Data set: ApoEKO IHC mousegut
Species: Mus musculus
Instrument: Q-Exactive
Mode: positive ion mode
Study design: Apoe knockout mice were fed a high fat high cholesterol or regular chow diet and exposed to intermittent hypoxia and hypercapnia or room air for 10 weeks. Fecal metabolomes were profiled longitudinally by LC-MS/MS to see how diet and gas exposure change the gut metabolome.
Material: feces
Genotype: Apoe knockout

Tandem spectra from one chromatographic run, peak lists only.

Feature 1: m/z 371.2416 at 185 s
mz,intensity
81.0702,68
86.0966,34
93.0701,39
95.0858,53
105.0703,35
107.0859,60
109.0653,34
109.1016,55
119.0860,40
121.1016,56
123.1173,49
124.0763,50
135.1175,31
137.0968,30
145.1016,36
147.1174,39
232.0973,66
371.2398,100

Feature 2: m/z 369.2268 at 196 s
mz,intensity
70.0656,32
81.0702,40
86.0967,36
93.0702,32
95.0494,23
95.0858,38
105.0703,30
107.0859,38
109.0652,33
109.1016,31
119.0861,31
121.1018,43
131.0863,24
133.1017,26
145.1019,32
147.1177,21
151.1122,29
369.2258,100

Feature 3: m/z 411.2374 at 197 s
mz,intensity
67.0547,15
81.0702,24
86.0967,18
93.0701,17
95.0858,28
105.0703,20
107.0859,13
109.1016,12
119.0862,14
121.1018,12
133.1020,14
147.0811,12
149.0967,13
151.1123,13
279.2325,19
370.0695,14
393.2256,20
411.2363,100

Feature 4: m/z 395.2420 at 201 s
mz,intensity
60.0813,6
69.0704,7
70.0656,6
72.0812,9
81.0701,10
84.0811,9
86.0967,9
93.0701,9
95.0494,8
95.0857,8
105.0703,6
107.0858,7
119.0862,6
131.0862,7
335.2564,6
377.2326,8
379.2465,7
395.2411,100

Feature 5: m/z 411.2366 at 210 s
mz,intensity
67.0547,20
70.0655,17
79.0546,22
81.0702,31
86.0967,31
91.0544,19
93.0702,27
95.0857,33
105.0702,24
107.0859,19
109.1016,19
116.0710,20
119.0861,23
145.1017,22
157.1014,18
159.1173,19
393.2261,22
411.2361,100

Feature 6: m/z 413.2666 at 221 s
mz,intensity
69.0704,9
70.0656,11
79.0545,9
81.0702,20
93.0702,14
95.0858,16
105.0702,11
107.0860,14
109.0652,9
109.1016,12
114.0667,11
119.0861,15
121.1017,12
131.0863,10
133.1018,12
145.1018,12
159.1173,13
413.2671,100

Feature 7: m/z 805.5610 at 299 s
mz,intensity
413.2671,100
414.2704,29
415.2828,31
